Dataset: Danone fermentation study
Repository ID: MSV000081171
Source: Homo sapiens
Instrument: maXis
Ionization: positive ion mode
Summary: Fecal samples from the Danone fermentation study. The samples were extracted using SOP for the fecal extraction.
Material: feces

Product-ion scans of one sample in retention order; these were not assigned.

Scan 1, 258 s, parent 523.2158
117.0683 = 11%; 143.1046 = 8%; 199.0636 = 10%; 233.0904 = 8%; 251.1278 = 11%; 337.1122 = 9%; 343.1545 = 12%; 355.1205 = 8%; 388.1779 = 9%; 403.1748 = 14%; 455.1349 = 9%; 463.1975 = 29%; 487.1837 = 9%; 520.2911 = 19%; 520.3301 = 12%; 521.2682 = 22%; 521.3380 = 46%; 523.2193 = 100%

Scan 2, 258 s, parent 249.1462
105.0324 = 4%; 125.0938 = 7%; 141.1281 = 4%; 145.0674 = 4%; 146.0603 = 4%; 149.0156 = 7%; 149.0540 = 4%; 159.1114 = 3%; 191.0526 = 4%; 197.0021 = 4%; 197.8973 = 3%; 205.1020 = 4%; 216.0215 = 3%; 218.0711 = 6%; 222.9673 = 3%; 226.9542 = 4%; 230.0757 = 4%; 249.1445 = 100%

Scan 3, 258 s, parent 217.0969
95.0502 = 10%; 105.0323 = 21%; 109.0987 = 6%; 117.0672 = 5%; 133.9296 = 6%; 139.0468 = 7%; 160.9879 = 6%; 165.0682 = 8%; 170.1243 = 4%; 175.9376 = 7%; 179.0010 = 5%; 179.0305 = 5%; 197.0105 = 11%; 204.0618 = 11%; 205.0613 = 6%; 211.0189 = 6%; 215.0205 = 9%; 217.0996 = 100%

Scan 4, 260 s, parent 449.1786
105.0365 = 2%; 125.0934 = 2%; 193.1190 = 3%; 195.0349 = 2%; 209.0764 = 3%; 231.9219 = 2%; 251.0733 = 5%; 269.1270 = 3%; 274.1462 = 2%; 293.1758 = 3%; 333.0960 = 3%; 343.1313 = 2%; 379.1066 = 3%; 391.3116 = 3%; 432.2306 = 3%; 447.2410 = 8%; 447.2896 = 5%; 449.1763 = 100%

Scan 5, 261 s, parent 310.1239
100.0211 = 39%; 101.0271 = 8%; 116.0155 = 25%; 118.0330 = 53%; 123.0796 = 9%; 125.0989 = 6%; 165.1244 = 6%; 166.9563 = 100%; 184.9660 = 14%; 189.1146 = 6%; 197.9990 = 11%; 223.0205 = 47%; 254.0626 = 24%; 279.0805 = 9%; 291.1959 = 9%; 293.2142 = 21%; 308.1924 = 6%; 310.1239 = 28%

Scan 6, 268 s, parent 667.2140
337.1049 = 45%; 338.1086 = 10%; 353.0997 = 100%; 354.1081 = 20%

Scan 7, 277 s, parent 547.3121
125.0956 = 9%; 189.1128 = 9%; 213.1119 = 14%; 227.1256 = 11%; 337.1036 = 100%; 338.1062 = 25%; 341.1909 = 7%; 355.2112 = 15%; 359.2009 = 14%; 369.2177 = 8%; 373.2241 = 10%; 387.2066 = 8%; 401.2150 = 13%; 511.2820 = 8%; 529.3143 = 12%; 530.2996 = 6%; 531.3074 = 6%; 545.3456 = 15%

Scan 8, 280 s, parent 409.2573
95.0476 = 9%; 117.0920 = 9%; 125.1308 = 10%; 129.0735 = 8%; 135.0345 = 8%; 149.0604 = 10%; 149.1385 = 9%; 211.1209 = 11%; 217.0694 = 8%; 217.1576 = 8%; 246.9910 = 10%; 257.0435 = 15%; 295.1555 = 15%; 304.1294 = 10%; 321.2069 = 22%; 406.7163 = 12%; 407.2361 = 24%; 409.2573 = 100%

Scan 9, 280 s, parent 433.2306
125.0961 = 54%; 149.0598 = 100%; 173.1329 = 39%; 207.1026 = 54%; 227.1230 = 46%; 231.1626 = 37%; 233.0765 = 44%; 246.1442 = 55%; 249.1501 = 41%; 261.1127 = 40%; 273.1705 = 59%; 315.1603 = 40%; 359.2221 = 40%; 397.3081 = 47%; 415.2395 = 90%; 419.3524 = 43%; 423.7453 = 38%; 431.2426 = 63%

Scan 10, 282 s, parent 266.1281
89.0245 = 40%; 114.0078 = 15%; 140.0067 = 82%; 154.0036 = 91%; 163.0078 = 63%; 182.0340 = 100%; 191.0397 = 79%; 192.0433 = 18%; 201.0450 = 51%; 205.0379 = 16%; 208.9993 = 24%; 210.0692 = 88%; 211.0704 = 15%; 219.0557 = 61%; 237.0646 = 53%; 238.0763 = 25%; 238.0995 = 61%; 247.0488 = 20%

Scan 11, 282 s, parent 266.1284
118.0075 = 17%; 126.0047 = 24%; 140.0073 = 29%; 154.0022 = 100%; 163.0106 = 33%; 172.9739 = 18%; 182.0339 = 78%; 183.0355 = 15%; 191.0406 = 23%; 201.0476 = 25%; 207.0536 = 15%; 208.9950 = 14%; 210.0634 = 59%; 219.0596 = 34%; 227.0137 = 13%; 237.0636 = 39%; 238.0971 = 52%; 247.0521 = 25%

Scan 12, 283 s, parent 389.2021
82.0731 = 7%; 99.9892 = 8%; 140.0042 = 9%; 154.0027 = 18%; 163.0060 = 19%; 163.0751 = 10%; 191.0385 = 17%; 201.0484 = 11%; 210.0663 = 53%; 214.1151 = 8%; 215.1129 = 8%; 219.0579 = 12%; 237.0672 = 15%; 238.0943 = 64%; 239.1004 = 8%; 266.1275 = 100%; 321.1223 = 24%; 381.6719 = 7%

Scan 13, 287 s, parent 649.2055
335.0894 = 10%; 337.1044 = 100%; 338.1090 = 21%

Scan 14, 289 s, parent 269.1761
95.0885 = 26%; 121.0994 = 21%; 123.1151 = 13%; 131.0840 = 16%; 149.0658 = 20%; 149.1276 = 14%; 159.1222 = 19%; 163.1384 = 13%; 174.0933 = 13%; 177.1282 = 20%; 181.9164 = 15%; 185.1386 = 15%; 201.0719 = 14%; 235.1365 = 19%; 251.1045 = 15%; 251.1790 = 13%; 267.1623 = 25%; 269.1742 = 100%

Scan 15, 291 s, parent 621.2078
307.0945 = 100%; 308.0978 = 23%; 337.1039 = 24%; 619.3622 = 4%

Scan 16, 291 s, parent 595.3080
123.0449 = 8%; 143.1058 = 10%; 207.1050 = 10%; 247.1300 = 8%; 261.1373 = 9%; 280.1583 = 8%; 280.2856 = 8%; 305.2084 = 9%; 307.0941 = 31%; 308.1006 = 15%; 337.1039 = 17%; 338.1081 = 7%; 351.2205 = 7%; 387.2350 = 7%; 389.6681 = 8%; 592.4028 = 10%; 593.3483 = 15%; 595.3077 = 100%

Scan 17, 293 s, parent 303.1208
109.0990 = 4%; 127.0368 = 4%; 149.0594 = 7%; 151.1098 = 4%; 162.8746 = 5%; 163.0765 = 12%; 177.1303 = 5%; 181.0731 = 7%; 212.1074 = 5%; 215.0251 = 8%; 218.0633 = 6%; 228.2171 = 6%; 251.0855 = 4%; 257.0111 = 5%; 257.0795 = 6%; 287.1975 = 7%; 301.1418 = 6%; 303.1180 = 100%

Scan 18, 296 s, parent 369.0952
113.0621 = 7%; 121.0979 = 5%; 131.0877 = 9%; 149.0594 = 10%; 153.1299 = 6%; 155.0971 = 5%; 178.9967 = 5%; 209.0541 = 7%; 217.0463 = 100%; 218.0509 = 22%; 227.0549 = 5%; 280.1023 = 5%; 331.1841 = 6%; 352.2264 = 5%; 367.1440 = 9%; 367.2078 = 9%; 367.2574 = 11%; 369.0916 = 84%

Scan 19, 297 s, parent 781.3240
121.0649 = 4%; 150.1057 = 4%; 167.0840 = 7%; 173.1314 = 4%; 195.1197 = 8%; 196.1285 = 5%; 279.1737 = 11%; 339.1883 = 7%; 400.2253 = 4%; 421.1954 = 5%; 437.2443 = 6%; 469.0636 = 4%; 601.2667 = 7%; 661.1453 = 5%; 661.2828 = 8%; 721.3055 = 36%; 722.3047 = 10%; 781.3265 = 100%

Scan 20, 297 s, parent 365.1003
105.0353 = 8%; 107.0415 = 3%; 149.0616 = 13%; 151.0728 = 3%; 152.0678 = 3%; 181.0560 = 5%; 195.1080 = 4%; 217.9952 = 4%; 251.0401 = 3%; 258.0889 = 3%; 259.1378 = 4%; 283.0793 = 5%; 304.3599 = 3%; 317.0362 = 4%; 346.3165 = 4%; 347.2736 = 5%; 363.2191 = 10%; 365.1031 = 100%

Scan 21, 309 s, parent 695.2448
337.1043 = 33%; 338.1120 = 8%; 381.1307 = 100%; 382.1362 = 19%; 383.1295 = 5%; 693.4345 = 4%

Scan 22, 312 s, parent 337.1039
335.2210 = 28%; 337.1049 = 100%

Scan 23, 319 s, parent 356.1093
105.0341 = 23%; 149.0601 = 100%; 150.0640 = 8%; 215.0222 = 8%; 217.0638 = 4%; 311.0757 = 9%; 356.1128 = 50%

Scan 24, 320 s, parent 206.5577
105.0330 = 100%; 106.0362 = 19%; 128.0605 = 8%; 129.0678 = 8%; 148.0879 = 7%; 150.9805 = 15%; 160.9856 = 6%; 165.1051 = 15%; 166.0948 = 7%; 179.0027 = 24%; 182.1215 = 6%; 190.0820 = 7%; 195.0464 = 19%; 197.0136 = 36%; 198.0167 = 6%; 198.9679 = 9%; 202.0172 = 8%; 204.0546 = 26%

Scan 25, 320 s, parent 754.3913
268.2607 = 6%; 299.2585 = 51%; 300.2615 = 11%; 337.1041 = 18%; 338.1079 = 4%; 379.2300 = 5%; 422.2666 = 9%; 423.2629 = 5%; 440.2770 = 100%; 441.2095 = 42%; 441.2792 = 26%; 442.2154 = 6%

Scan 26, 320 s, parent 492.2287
105.0335 = 8%; 149.0600 = 17%; 160.9920 = 4%; 179.0022 = 4%; 197.0142 = 6%; 215.0238 = 6%; 334.0966 = 100%; 335.0999 = 10%; 371.0801 = 4%; 475.1080 = 8%

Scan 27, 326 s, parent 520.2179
86.0978 = 4%; 125.0003 = 6%; 149.0600 = 100%; 150.0619 = 10%; 184.0731 = 81%; 193.0872 = 9%; 293.1075 = 22%; 294.1064 = 6%; 337.1257 = 15%; 337.2787 = 6%; 503.1884 = 5%

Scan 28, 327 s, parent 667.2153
233.0777 = 6%; 337.1048 = 100%; 338.1071 = 18%; 339.2511 = 10%; 353.1022 = 10%; 373.2248 = 4%

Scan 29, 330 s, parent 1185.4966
183.1187 = 3%; 195.1162 = 3%; 232.1373 = 3%; 383.2307 = 4%; 504.2943 = 3%; 705.3304 = 3%; 765.3446 = 3%; 885.3842 = 3%; 945.3941 = 3%; 946.4232 = 3%; 1005.4392 = 5%; 1065.4503 = 12%; 1066.4288 = 4%; 1066.4813 = 3%; 1125.4690 = 13%; 1126.4717 = 8%; 1127.4694 = 3%; 1185.4991 = 100%

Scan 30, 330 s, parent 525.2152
149.0619 = 3%; 157.0853 = 3%; 163.1203 = 3%; 175.1133 = 3%; 199.1553 = 3%; 261.1096 = 20%; 269.0791 = 5%; 305.1015 = 11%; 306.1047 = 4%; 319.6661 = 3%; 385.2666 = 7%; 403.1722 = 6%; 404.1684 = 3%; 409.0574 = 3%; 409.1266 = 5%; 410.1271 = 6%; 504.3278 = 3%; 525.2078 = 100%

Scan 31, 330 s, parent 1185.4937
181.1024 = 4%; 197.1340 = 4%; 261.1678 = 3%; 563.2982 = 3%; 623.3162 = 3%; 765.3463 = 4%; 825.3774 = 3%; 885.3801 = 3%; 945.4167 = 5%; 1005.4264 = 6%; 1006.4256 = 5%; 1065.4592 = 12%; 1066.4617 = 6%; 1125.4669 = 17%; 1126.4755 = 7%; 1127.4902 = 3%; 1181.5551 = 3%; 1185.4926 = 100%

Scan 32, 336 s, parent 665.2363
337.1049 = 90%; 338.1063 = 20%; 351.1208 = 100%; 352.1241 = 29%

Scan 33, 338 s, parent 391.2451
121.0404 = 3%; 142.1629 = 3%; 149.1329 = 2%; 150.0632 = 3%; 151.0758 = 2%; 163.0774 = 3%; 168.1019 = 3%; 173.0216 = 3%; 195.0969 = 2%; 195.1211 = 3%; 251.1343 = 3%; 264.1315 = 3%; 332.1362 = 2%; 347.1605 = 3%; 355.1829 = 3%; 364.1096 = 2%; 389.2333 = 5%; 391.2454 = 100%

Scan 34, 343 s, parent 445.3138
105.0677 = 2%; 123.0300 = 2%; 139.1156 = 2%; 149.0596 = 2%; 159.1227 = 2%; 161.0944 = 3%; 171.1363 = 2%; 173.1297 = 2%; 177.0117 = 2%; 177.1687 = 3%; 191.1119 = 2%; 255.0791 = 2%; 308.8790 = 2%; 319.0947 = 2%; 330.1291 = 3%; 360.1199 = 2%; 443.3106 = 2%; 445.3122 = 100%

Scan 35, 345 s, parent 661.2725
291.0909 = 4%; 337.1051 = 34%; 338.1086 = 7%; 345.1796 = 11%; 347.1605 = 100%; 348.1717 = 15%; 365.1349 = 15%; 658.3841 = 8%; 659.3719 = 7%

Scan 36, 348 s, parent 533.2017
105.0332 = 14%; 163.0751 = 13%; 197.0126 = 4%; 362.1275 = 100%; 363.1305 = 9%; 503.1376 = 18%; 504.1406 = 6%

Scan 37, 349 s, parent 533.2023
105.0336 = 13%; 163.0765 = 15%; 215.0244 = 5%; 362.1290 = 100%; 363.1329 = 12%; 399.1132 = 5%; 503.1406 = 13%; 504.1396 = 5%; 531.3673 = 6%

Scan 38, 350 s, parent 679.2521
337.1045 = 100%; 338.1075 = 20%; 365.1367 = 59%; 366.1403 = 14%

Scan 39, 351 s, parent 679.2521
337.1050 = 100%; 338.1085 = 21%; 365.1361 = 75%; 366.1394 = 16%

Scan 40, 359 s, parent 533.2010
105.0336 = 14%; 149.0592 = 6%; 163.0753 = 27%; 179.0014 = 4%; 197.0131 = 5%; 215.0231 = 5%; 301.1119 = 5%; 362.1284 = 100%; 363.1321 = 11%; 399.1107 = 10%; 503.1374 = 14%; 504.1413 = 6%; 521.1477 = 4%

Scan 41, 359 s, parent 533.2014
105.0333 = 5%; 163.0751 = 15%; 362.1284 = 100%; 363.1319 = 13%; 399.1120 = 6%; 503.1391 = 11%

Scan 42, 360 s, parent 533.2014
105.0332 = 8%; 163.0749 = 16%; 215.0242 = 5%; 301.1095 = 4%; 362.1286 = 100%; 363.1312 = 12%; 399.1129 = 8%; 503.1372 = 14%; 504.1392 = 4%; 521.1484 = 5%

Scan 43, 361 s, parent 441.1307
101.0721 = 15%; 105.0340 = 7%; 163.0757 = 100%; 164.0795 = 12%

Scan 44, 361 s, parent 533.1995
105.0337 = 8%; 163.0755 = 16%; 215.0228 = 4%; 301.1090 = 4%; 362.1281 = 100%; 363.1292 = 12%; 399.1118 = 9%; 503.1378 = 12%; 504.1397 = 4%; 521.1470 = 7%

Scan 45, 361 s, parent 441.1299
101.0715 = 14%; 105.0340 = 11%; 163.0750 = 100%; 164.0769 = 15%; 343.1433 = 4%

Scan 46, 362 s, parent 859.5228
85.1033 = 4%; 89.0576 = 5%; 133.0849 = 13%; 144.0773 = 5%; 177.1131 = 8%; 243.1543 = 4%; 247.2063 = 6%; 291.2254 = 6%; 365.1285 = 6%; 515.1797 = 5%; 849.5229 = 3%; 855.5866 = 6%; 856.0814 = 4%; 856.4861 = 3%; 856.5958 = 4%; 857.0351 = 26%; 857.5408 = 22%; 859.5194 = 100%

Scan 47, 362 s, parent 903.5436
89.0606 = 7%; 102.0680 = 3%; 133.0853 = 10%; 144.0787 = 3%; 177.1138 = 3%; 263.1527 = 3%; 291.2299 = 4%; 365.1398 = 3%; 537.3019 = 2%; 800.1343 = 3%; 859.5482 = 3%; 860.4727 = 3%; 899.1046 = 2%; 899.5935 = 4%; 900.5396 = 3%; 901.0623 = 30%; 901.5596 = 37%; 903.5403 = 100%

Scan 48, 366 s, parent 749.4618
87.0436 = 5%; 89.0595 = 19%; 121.0648 = 5%; 133.0860 = 31%; 175.0948 = 6%; 177.1122 = 22%; 199.1257 = 7%; 221.1387 = 17%; 243.1520 = 7%; 247.2054 = 8%; 265.1642 = 10%; 291.2320 = 12%; 335.2592 = 4%; 738.4606 = 6%; 738.9607 = 7%; 739.4667 = 5%; 746.9721 = 100%; 747.4738 = 83%

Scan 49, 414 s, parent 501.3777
167.1418 = 1%; 209.1197 = 1%; 233.0811 = 1%; 293.2149 = 1%; 493.3587 = 1%; 498.2817 = 2%; 498.3568 = 1%; 499.3754 = 25%; 501.3777 = 100%

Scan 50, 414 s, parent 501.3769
97.1005 = 1%; 117.0929 = 1%; 138.1308 = 1%; 147.1218 = 1%; 167.0687 = 1%; 208.1346 = 1%; 213.1218 = 1%; 235.1763 = 1%; 252.1385 = 1%; 261.1032 = 1%; 279.1286 = 1%; 384.2383 = 1%; 440.3267 = 1%; 485.3662 = 1%; 498.3630 = 2%; 499.2034 = 2%; 499.3723 = 19%; 501.3761 = 100%

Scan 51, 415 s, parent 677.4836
337.1058 = 13%; 338.1080 = 3%; 365.1375 = 29%; 366.1385 = 6%; 674.5371 = 2%; 677.4826 = 100%

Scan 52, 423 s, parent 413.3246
177.1271 = 1%; 275.2696 = 1%; 395.3163 = 1%; 411.2705 = 1%; 411.3004 = 1%; 411.3622 = 19%; 413.3240 = 100%

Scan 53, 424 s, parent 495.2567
112.0803 = 5%; 121.0998 = 4%; 125.0998 = 6%; 149.1302 = 7%; 217.0914 = 5%; 229.0593 = 7%; 233.1586 = 5%; 283.1715 = 11%; 327.0704 = 10%; 383.1255 = 15%; 383.3055 = 5%; 439.1984 = 23%; 440.2032 = 12%; 479.3938 = 6%; 493.2202 = 5%; 493.3528 = 9%; 493.4126 = 5%; 495.2574 = 100%

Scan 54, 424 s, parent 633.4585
163.0728 = 1%; 201.1191 = 1%; 209.1429 = 1%; 221.1570 = 1%; 234.1895 = 1%; 337.1092 = 2%; 339.1197 = 1%; 364.2808 = 1%; 409.7383 = 1%; 447.2682 = 1%; 456.3358 = 2%; 456.3590 = 1%; 612.4066 = 1%; 615.4356 = 3%; 630.3970 = 1%; 630.5074 = 1%; 631.4211 = 5%; 633.4575 = 100%

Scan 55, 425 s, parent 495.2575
95.0841 = 3%; 123.1186 = 3%; 127.1096 = 4%; 132.0891 = 3%; 155.0074 = 4%; 205.1590 = 2%; 283.1726 = 4%; 383.1308 = 8%; 384.1380 = 4%; 439.1978 = 21%; 440.1974 = 4%; 465.3358 = 3%; 479.3523 = 3%; 479.3966 = 8%; 480.3334 = 3%; 492.3472 = 5%; 493.3468 = 7%; 495.2578 = 100%

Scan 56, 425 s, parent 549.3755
81.0370 = 7%; 119.0880 = 4%; 161.1363 = 4%; 195.1351 = 5%; 253.0946 = 4%; 337.1012 = 17%; 338.1070 = 9%; 421.2285 = 9%; 485.1319 = 5%; 530.3770 = 4%; 545.3425 = 4%; 545.4066 = 5%; 546.4098 = 76%; 546.4943 = 4%; 547.2964 = 5%; 547.3552 = 30%; 547.4133 = 18%; 549.3735 = 100%

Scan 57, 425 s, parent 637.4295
155.1066 = 5%; 189.1192 = 4%; 226.0269 = 5%; 325.2003 = 76%; 326.2007 = 7%; 337.1062 = 54%; 337.1642 = 4%; 338.1109 = 14%; 347.1325 = 4%; 421.3585 = 6%; 435.3304 = 6%; 633.4658 = 11%; 634.4573 = 59%; 635.2792 = 7%; 635.3800 = 8%; 635.4233 = 10%; 635.4683 = 15%; 637.4274 = 100%

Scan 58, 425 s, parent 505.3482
97.0617 = 4%; 149.0973 = 3%; 159.0793 = 4%; 161.0969 = 4%; 165.1257 = 3%; 280.1933 = 4%; 283.9036 = 3%; 299.2446 = 4%; 315.1694 = 3%; 351.2094 = 3%; 458.2216 = 5%; 502.2790 = 3%; 502.3240 = 4%; 502.3810 = 21%; 503.2728 = 9%; 503.3357 = 10%; 503.3795 = 9%; 505.3501 = 100%

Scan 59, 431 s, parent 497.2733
133.0845 = 2%; 269.1393 = 1%; 315.1784 = 2%; 329.0821 = 2%; 385.1462 = 5%; 386.1532 = 2%; 437.3248 = 1%; 441.2110 = 14%; 442.2159 = 2%; 459.3909 = 1%; 479.3802 = 1%; 483.3823 = 2%; 494.3516 = 1%; 494.5634 = 4%; 495.2585 = 12%; 495.3455 = 6%; 495.5725 = 2%; 497.2743 = 100%

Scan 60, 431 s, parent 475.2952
89.0248 = 29%; 114.0256 = 11%; 145.0876 = 13%; 146.0896 = 21%; 213.0055 = 13%; 251.0455 = 64%; 252.0567 = 10%; 307.1097 = 45%; 308.1164 = 12%; 317.1547 = 30%; 363.1757 = 100%; 364.1747 = 27%; 373.2164 = 21%; 419.2371 = 61%; 472.3457 = 39%; 473.2679 = 11%; 473.3330 = 44%; 475.3020 = 74%
